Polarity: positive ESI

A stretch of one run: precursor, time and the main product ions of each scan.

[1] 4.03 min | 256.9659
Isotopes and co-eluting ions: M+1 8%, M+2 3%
98.975,"100";93.013,"7";175.091,"4"

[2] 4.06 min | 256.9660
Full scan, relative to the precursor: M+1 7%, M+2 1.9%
98.975,"100";175.091,"9";93.012,"7"

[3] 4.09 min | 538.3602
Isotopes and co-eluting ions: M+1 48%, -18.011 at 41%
104.107,"100";258.112,"59";399.268,"15";358.972,"13";255.068,"12";259.114,"11";320.224,"11";125.000,"11";506.381,"9";191.069,"9";229.149,"9";255.153,"9";256.969,"9";185.134,"8";227.164,"8";367.230,"8";303.117,"8";429.270,"8";173.081,"7";372.948,"7";478.305,"7";203.090,"7";141.054,"7";198.150,"7";481.274,"7";248.108,"7";151.076,"7";185.121,"7"

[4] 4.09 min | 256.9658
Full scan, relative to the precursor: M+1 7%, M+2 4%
98.976,"100";175.091,"6"

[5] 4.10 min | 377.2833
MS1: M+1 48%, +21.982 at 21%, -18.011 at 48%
114.067,"100";342.241,"76";93.069,"68";117.073,"59";256.963,"58";145.101,"54";218.926,"53";131.084,"51";185.132,"50";360.257,"46";147.081,"44";317.059,"44";157.109,"42";106.066,"41";196.140,"39";162.125,"39";197.133,"39";292.235,"37";359.270,"36";343.245,"36";263.150,"35";244.179,"35";346.281,"34";119.086,"33";377.284,"33";353.097,"32";81.069,"32";218.124,"32"

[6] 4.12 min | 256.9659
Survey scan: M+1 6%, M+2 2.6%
98.976,"100";93.013,"8";175.089,"7";99.978,"6"

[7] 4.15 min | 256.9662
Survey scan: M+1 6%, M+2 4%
98.976,"100";175.091,"6"

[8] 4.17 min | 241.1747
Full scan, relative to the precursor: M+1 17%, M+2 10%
98.975,"100";82.998,"14";83.086,"8";101.009,"5";100.113,"5"

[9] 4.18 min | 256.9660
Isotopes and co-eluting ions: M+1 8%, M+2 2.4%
98.975,"100";93.012,"7"

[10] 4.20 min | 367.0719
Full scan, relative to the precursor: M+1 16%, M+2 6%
239.159,"100";367.071,"19";157.080,"19";240.163,"18";207.186,"8";98.097,"7";202.914,"6";241.155,"5";147.043,"5";284.992,"5";159.094,"5"

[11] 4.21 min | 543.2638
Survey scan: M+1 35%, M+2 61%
543.264,"100";303.097,"40";509.275,"17";305.096,"17";511.272,"13";510.280,"8";304.098,"7";446.165,"6";306.098,"5";512.279,"4";444.175,"3";362.077,"3";427.196,"3";364.074,"3";444.157,"3";307.089,"2";402.201,"2";472.322,"2"

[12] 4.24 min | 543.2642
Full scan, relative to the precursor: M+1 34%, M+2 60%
543.263,"100";303.096,"45";305.095,"25";509.277,"16";304.099,"10";511.277,"9";444.160,"6";446.158,"5";510.278,"5";402.201,"4";363.084,"4";512.277,"3";427.200,"3";362.078,"3";527.349,"3";364.077,"3";301.081,"2";362.092,"2";429.199,"2";147.046,"2";513.279,"2";444.313,"2";321.107,"2"

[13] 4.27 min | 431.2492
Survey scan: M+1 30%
271.061,"100";124.038,"94";215.181,"89";131.087,"80";119.084,"78";105.072,"72";179.142,"63";315.186,"63";332.164,"62";145.101,"62";163.148,"61";251.195,"59";147.114,"55";146.931,"55";167.164,"55";293.221,"53";221.153,"53";357.279,"52";180.100,"52";431.246,"51";232.083,"50";159.115,"50";151.110,"49";106.070,"48";321.260,"48";199.147,"47";177.057,"46";243.034,"45"

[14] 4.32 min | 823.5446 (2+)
823.544,"100";825.556,"24";826.555,"10";431.251,"8";827.531,"6";432.249,"2";826.309,"2";825.428,"2";825.489,"1";680.419,"1";649.454,"1";809.492,"1";413.252,"1";318.127,"1";585.994,"1"

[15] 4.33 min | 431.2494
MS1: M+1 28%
135.117,"100";357.277,"98";225.173,"94";93.070,"80";137.048,"78";191.114,"72";157.099,"68";143.085,"67";121.102,"62";119.087,"61";146.104,"58";213.126,"57";149.094,"55";123.116,"54";189.174,"53";339.273,"53";173.142,"51";221.152,"48";382.281,"47";145.086,"47";255.046,"47";173.105,"45";295.059,"45";95.084,"45";114.068,"44";183.118,"44";158.079,"43";181.102,"43"

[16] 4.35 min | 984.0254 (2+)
186.124,"100";959.507,"90";775.386,"80";397.173,"67";710.375,"67";1008.540,"66";597.294,"64";960.507,"60";214.121,"44";169.098,"40";1009.549,"39";136.076,"38";776.387,"37";846.424,"37";903.495,"36";746.391,"35";676.317,"35";987.619,"34";598.295,"30";523.267,"30";961.508,"30";435.229,"30";829.399,"29";379.164,"28";322.145,"27";867.982,"25";235.110,"25";364.188,"23"

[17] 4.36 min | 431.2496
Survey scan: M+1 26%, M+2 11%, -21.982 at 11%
357.278,"100";129.070,"83";124.042,"81";151.066,"76";187.150,"73";183.117,"73";177.132,"73";398.265,"73";173.145,"73";295.248,"72";249.166,"63";133.102,"62";202.171,"59";316.166,"56";135.117,"56";219.104,"56";215.183,"54";105.070,"54";195.117,"54";171.119,"53";128.061,"52";146.112,"52";259.206,"52";110.066,"50";378.741,"50";152.071,"48";412.344,"47";85.063,"47"

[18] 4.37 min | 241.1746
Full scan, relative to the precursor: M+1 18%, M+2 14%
98.976,"100";82.998,"11";124.025,"6";101.009,"5"

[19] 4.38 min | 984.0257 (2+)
186.123,"100";397.173,"72";597.294,"59";710.372,"55";775.387,"51";776.387,"51";959.510,"49";960.504,"42";1008.542,"38";598.295,"36";846.423,"32";985.639,"30";1009.541,"30";214.120,"27";235.113,"24";435.226,"22";961.504,"22";676.316,"20";951.490,"19";169.096,"18";659.302,"18";986.624,"18";805.455,"17";136.074,"17";1158.607,"17";933.509,"17";579.284,"16";869.454,"16"

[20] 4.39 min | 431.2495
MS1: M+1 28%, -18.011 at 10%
159.117,"100";119.086,"95";199.152,"88";93.071,"66";203.180,"50";145.102,"49";131.088,"48";201.170,"46";286.190,"44";311.193,"44";197.140,"44";349.148,"43";137.071,"42";243.175,"41";128.090,"41";175.150,"41";215.185,"40";95.086,"40";137.049,"39";261.164,"39";149.131,"38";202.133,"37";92.052,"37";332.175,"37";417.333,"35";132.079,"34";299.182,"34";372.338,"32"

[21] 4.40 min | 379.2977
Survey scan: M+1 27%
344.259,"100";379.300,"88";361.286,"50";362.270,"50";147.081,"41";245.193,"39";255.182,"29";129.070,"25";290.212,"24";135.119,"24";171.118,"23";227.180,"23";175.077,"23";345.262,"22";161.100,"21";273.186,"20";151.076,"20";145.102,"19";81.070,"17";91.055,"17";185.098,"15";201.166,"15";95.086,"15";147.117,"14";121.103,"14";133.100,"13";137.097,"12";175.111,"12"

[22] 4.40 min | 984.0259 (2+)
186.125,"100";987.625,"91";775.382,"86";1008.546,"77";510.262,"72";597.290,"71";846.425,"66";776.936,"62";960.508,"58";397.179,"58";1087.562,"58";136.076,"58";163.073,"56";710.377,"54";379.166,"51";903.996,"50";984.018,"50";987.542,"49";959.511,"48";903.000,"47";235.108,"47";417.216,"46";946.511,"45";1009.543,"45";829.395,"44";903.513,"43";676.325,"43";711.398,"41"

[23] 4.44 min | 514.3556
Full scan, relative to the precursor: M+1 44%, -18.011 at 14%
514.357,"100";124.038,"6";256.966,"6";496.351,"4";498.348,"4";121.100,"3";240.235,"3";81.067,"3";223.150,"3";380.253,"3";415.268,"3";177.054,"3";269.190,"3";195.120,"3";441.079,"2";185.136,"2";159.118,"2";147.121,"2";356.267,"2";416.289,"2";336.884,"2";495.292,"2";422.240,"2";436.070,"2";124.125,"2";442.367,"2";362.219,"2";414.954,"2"

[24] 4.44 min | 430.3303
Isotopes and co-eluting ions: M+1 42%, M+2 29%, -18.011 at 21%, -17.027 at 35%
430.333,"100";311.193,"48";186.141,"43";416.319,"39";175.114,"39";131.087,"39";413.311,"37";93.070,"34";187.148,"34";189.164,"33";133.102,"32";184.074,"32";157.099,"31";372.280,"29";345.255,"29";344.219,"29";346.238,"28";276.199,"27";193.049,"26";160.120,"26";385.207,"25";172.119,"24";215.129,"24";108.086,"24";198.976,"24";161.135,"24";244.109,"24";359.310,"23"

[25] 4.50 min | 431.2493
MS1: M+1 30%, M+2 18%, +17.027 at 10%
357.281,"100";229.198,"90";311.190,"85";227.181,"79";239.189,"70";249.164,"68";145.100,"60";108.094,"58";129.074,"57";173.133,"55";189.165,"52";128.062,"48";101.072,"48";191.106,"48";109.101,"47";230.129,"47";95.085,"46";93.070,"46";173.095,"45";207.116,"45";331.159,"45";167.089,"44";273.227,"44";163.111,"44";155.089,"43";120.087,"43";414.348,"41";229.170,"39"

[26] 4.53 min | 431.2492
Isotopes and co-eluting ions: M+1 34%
147.119,"100";209.131,"79";133.105,"75";145.098,"72";395.304,"68";159.117,"61";143.088,"58";135.118,"58";357.282,"56";230.126,"53";95.086,"52";109.102,"46";201.165,"45";311.181,"43";303.244,"41";133.065,"41";105.071,"40";97.104,"40";132.095,"39";416.336,"38";83.087,"36";129.072,"36";173.133,"36";245.096,"34";333.174,"34";115.051,"34";227.177,"33";257.174,"32"

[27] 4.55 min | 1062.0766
232.141,"100";753.394,"81";390.211,"78";319.174,"64";553.277,"50";1062.080,"35";666.360,"31";965.541,"26";754.397,"25";866.472,"16";1036.586,"13";867.479,"13";956.516,"13";959.502,"13";320.174,"12";955.521,"11";966.554,"11";554.281,"11";967.550,"10";391.225,"9";676.329,"9";186.125,"9";846.426,"8";667.362,"8";754.423,"8";755.391,"8";513.254,"8";829.398,"7"

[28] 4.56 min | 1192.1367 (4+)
1192.135,"100";1013.533,"31";578.305,"29";649.344,"24";812.398,"21";813.394,"20";1193.654,"20";491.260,"15";323.213,"13";587.302,"12";1195.572,"12";1158.598,"12";959.502,"12";1012.508,"12";1086.068,"11";650.339,"11";1087.566,"11";434.233,"11";1194.188,"11";755.377,"10";1047.975,"10";234.110,"9";775.386,"9";1145.623,"9";1125.593,"8";979.440,"8";1195.597,"8";325.220,"8"

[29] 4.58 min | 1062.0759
753.394,"100";390.213,"91";232.142,"80";319.172,"72";553.278,"54";1062.076,"52";666.363,"43";866.481,"42";554.277,"42";754.391,"37";1036.586,"29";1037.605,"27";233.145,"24";955.518,"18";959.504,"18";965.568,"18";320.176,"15";867.534,"15";867.479,"14";735.379,"13";755.398,"13";846.416,"12";961.534,"11";562.273,"11";830.414,"11";957.027,"11";169.097,"11";175.122,"9"

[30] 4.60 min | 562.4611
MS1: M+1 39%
562.460,"100";544.451,"8";545.453,"4";414.339,"3";432.347,"2";415.348,"1";422.329,"1";544.420,"1";547.230,"1";526.447,"1";433.360,"1";257.189,"1";325.148,"1";83.048,"1";546.457,"1";547.473,"1";297.202,"1";479.326,"1";479.212,"1";407.324,"1";161.136,"1";297.226,"1";101.062,"1";503.226,"1";266.151,"1";171.117,"1";135.119,"1";435.171,"1"

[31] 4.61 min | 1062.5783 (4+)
1062.573,"100";232.142,"99";390.210,"71";319.174,"67";753.393,"57";553.276,"42";554.280,"32";866.485,"31";667.378,"26";1159.623,"26";754.400,"23";1065.641,"22";1064.114,"20";957.010,"19";1164.650,"19";186.126,"18";1066.594,"16";966.553,"16";1165.668,"16";955.521,"15";1164.579,"15";391.209,"15";846.424,"15";415.189,"14";1065.708,"13";867.473,"13";965.544,"13";395.290,"13"

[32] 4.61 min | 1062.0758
319.174,"100";390.212,"58";232.143,"56";1062.077,"42";753.396,"38";965.566,"35";666.362,"24";391.214,"21";554.276,"21";754.406,"19";866.475,"18";1037.590,"17";775.392,"17";846.432,"14";776.410,"14";959.499,"13";186.122,"13";1053.067,"12";867.499,"12";1013.704,"12";1044.564,"12";300.136,"11";198.099,"11";553.271,"11";1053.573,"11";536.275,"10";959.523,"10";754.380,"9"

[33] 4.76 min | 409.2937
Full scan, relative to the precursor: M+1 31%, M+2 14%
199.148,"100";121.104,"93";109.103,"92";119.086,"83";133.100,"75";135.080,"71";149.134,"66";189.163,"62";352.262,"60";135.118,"59";143.085,"58";191.072,"55";227.180,"54";175.149,"50";333.266,"45";120.088,"41";149.097,"40";159.118,"39";293.187,"39";245.122,"39";105.070,"38";114.068,"38";247.205,"35";229.165,"35";229.194,"34";111.080,"33";293.219,"32";180.182,"31"

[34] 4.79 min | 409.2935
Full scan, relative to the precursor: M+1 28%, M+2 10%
121.101,"100";352.256,"93";133.104,"83";159.120,"78";143.085,"77";194.159,"70";175.153,"66";123.044,"65";135.117,"61";392.300,"61";119.086,"59";313.219,"56";318.199,"51";187.150,"51";131.090,"50";177.165,"50";149.133,"49";395.275,"49";395.337,"47";129.070,"47";175.111,"43";309.176,"42";177.091,"42";321.220,"42";377.243,"39";111.050,"39";184.122,"38";393.278,"38"

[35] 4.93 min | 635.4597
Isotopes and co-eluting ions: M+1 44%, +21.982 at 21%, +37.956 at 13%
337.206,"100";338.210,"20";635.461,"11";339.209,"4"

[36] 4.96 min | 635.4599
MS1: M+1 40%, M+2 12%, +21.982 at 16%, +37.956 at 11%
337.207,"100";338.210,"24";635.460,"12";339.210,"4"

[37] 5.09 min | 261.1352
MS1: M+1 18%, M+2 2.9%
98.976,"100";155.070,"28";145.008,"26";83.049,"23";113.060,"18";111.044,"12";127.077,"11";101.016,"8";99.979,"7";99.045,"7";156.073,"6";91.053,"6";82.997,"5";137.059,"5";100.978,"5";112.046,"4"

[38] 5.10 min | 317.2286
155.071,"100";127.076,"16";111.044,"11";83.049,"10";113.060,"10";156.074,"10";137.061,"6";173.081,"4"

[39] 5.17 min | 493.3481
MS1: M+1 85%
475.326,"100";202.090,"91";151.039,"82";163.151,"81";423.333,"74";419.194,"71";245.192,"71";333.220,"70";226.158,"68";287.282,"68";164.070,"67";391.220,"65";119.086,"64";431.146,"64";213.090,"63";220.135,"63";475.371,"63";127.079,"62";312.123,"62";374.320,"61";241.935,"59";183.118,"58";415.249,"57";121.101,"56";311.192,"56";203.180,"56";478.306,"55";461.303,"55"

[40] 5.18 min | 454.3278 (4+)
155.071,"100";156.074,"59";457.280,"38";163.133,"24";217.108,"19";318.201,"19";89.060,"18";173.081,"18";218.111,"16";164.137,"14";145.123,"12";157.084,"12";174.085,"11";262.138,"9";317.198,"9";157.077,"9";458.283,"8";111.044,"8";107.071,"7";256.164,"7";261.135,"7";319.203,"7";146.126,"7";158.090,"6";255.161,"5";90.063,"4"

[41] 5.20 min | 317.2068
155.071,"100";127.075,"17";113.060,"14";111.045,"10";83.049,"9";156.075,"9";137.061,"6";173.082,"5"

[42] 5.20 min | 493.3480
447.312,"100";256.971,"98";147.120,"93";330.206,"87";121.102,"86";209.130,"81";493.349,"69";474.369,"67";329.130,"67";171.117,"66";247.245,"64";199.149,"62";208.083,"61";419.271,"59";289.247,"58";176.141,"57";184.074,"57";177.124,"57";327.269,"53";104.108,"53";297.150,"52";440.288,"52";449.339,"52";489.503,"52";163.116,"50";291.265,"49";355.283,"49";163.055,"48"

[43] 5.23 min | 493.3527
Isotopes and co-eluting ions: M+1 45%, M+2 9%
159.122,"100";189.073,"75";479.321,"73";203.141,"72";119.090,"70";123.118,"68";410.057,"68";451.349,"68";111.043,"67";393.229,"67";449.277,"66";93.072,"65";256.966,"58";307.195,"57";199.150,"57";476.427,"57";281.161,"56";111.116,"56";477.212,"56";254.220,"53";439.294,"51";139.076,"50";189.006,"48";422.307,"47";458.374,"47";402.336,"47";362.102,"46";421.303,"46"

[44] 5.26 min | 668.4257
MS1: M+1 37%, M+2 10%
433.210,"100";155.071,"73";533.298,"57";489.272,"27";317.197,"23";534.302,"20";434.213,"18";217.111,"13";163.133,"13";389.183,"11";261.134,"10";477.236,"8";156.074,"7";145.123,"7";535.304,"7";435.216,"6";255.160,"6";173.081,"6";318.201,"5";490.275,"5";668.426,"4";89.059,"4"

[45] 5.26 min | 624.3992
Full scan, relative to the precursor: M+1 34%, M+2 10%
155.071,"100";317.198,"92";389.183,"54";489.272,"47";261.134,"24";173.082,"18";490.276,"18";318.201,"17";445.246,"16";390.186,"12";433.207,"12";156.074,"11";217.108,"10";145.122,"7";163.134,"6";345.157,"6";262.139,"5";446.248,"5";89.060,"4"

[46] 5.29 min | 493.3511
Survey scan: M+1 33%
227.182,"100";423.319,"91";137.061,"84";314.129,"76";436.206,"72";91.053,"69";145.101,"68";151.100,"65";377.072,"62";410.274,"61";439.088,"59";131.085,"55";149.133,"54";359.951,"53";137.042,"52";243.208,"50";431.373,"50";140.072,"50";425.278,"49";188.117,"48";300.023,"48";435.383,"47";173.130,"46";233.167,"45";171.117,"44";186.139,"44";479.224,"44";177.094,"43"

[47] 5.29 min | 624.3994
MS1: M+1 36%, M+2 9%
155.071,"100";317.197,"82";389.183,"49";489.272,"35";318.201,"18";261.135,"17";445.245,"16";173.082,"15";490.275,"15";433.210,"10";390.186,"10";156.073,"9";217.109,"8";145.123,"8";345.156,"6";446.248,"6";89.060,"5";163.134,"5";319.203,"4"

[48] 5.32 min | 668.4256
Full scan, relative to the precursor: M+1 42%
433.208,"100";155.070,"58";533.297,"44";434.212,"31";489.276,"18";490.278,"18";217.111,"15";145.121,"15";534.301,"15";317.199,"15";163.136,"13";89.061,"12";477.234,"10";156.075,"10";389.186,"9";478.239,"9";668.419,"8";187.108,"7";213.087,"6";653.402,"6";385.050,"6";202.179,"5";261.132,"5";124.135,"5";273.173,"5";215.109,"5";330.737,"5";597.402,"5"

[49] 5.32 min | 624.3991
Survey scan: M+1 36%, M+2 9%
155.071,"100";317.198,"82";389.183,"63";489.274,"41";445.246,"18";261.136,"16";318.200,"16";173.081,"13";390.186,"12";490.275,"10";433.207,"8";156.074,"8";217.109,"7";145.123,"6";345.156,"6";163.132,"5";446.249,"5"

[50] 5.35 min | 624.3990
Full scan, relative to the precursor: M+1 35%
155.071,"100";317.197,"69";389.182,"38";489.274,"37";261.135,"26";318.201,"19";445.247,"15";173.081,"14";390.186,"13";89.060,"9";433.207,"9";145.123,"9";217.109,"8";446.249,"7";624.395,"7";156.073,"7";345.153,"6";490.270,"5";491.280,"5";163.134,"5"

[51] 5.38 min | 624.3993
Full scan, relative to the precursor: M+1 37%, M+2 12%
317.198,"100";155.070,"95";489.270,"48";389.183,"48";261.135,"34";445.250,"26";490.272,"23";318.198,"22";433.217,"17";345.156,"16";446.249,"15";163.135,"11";127.079,"11";156.076,"11";191.145,"10";173.082,"10";543.354,"8";609.416,"7";295.224,"7";345.177,"6";317.175,"6";390.185,"6";546.290,"6";221.054,"6";193.124,"6";591.419,"5";83.085,"5";217.108,"5"
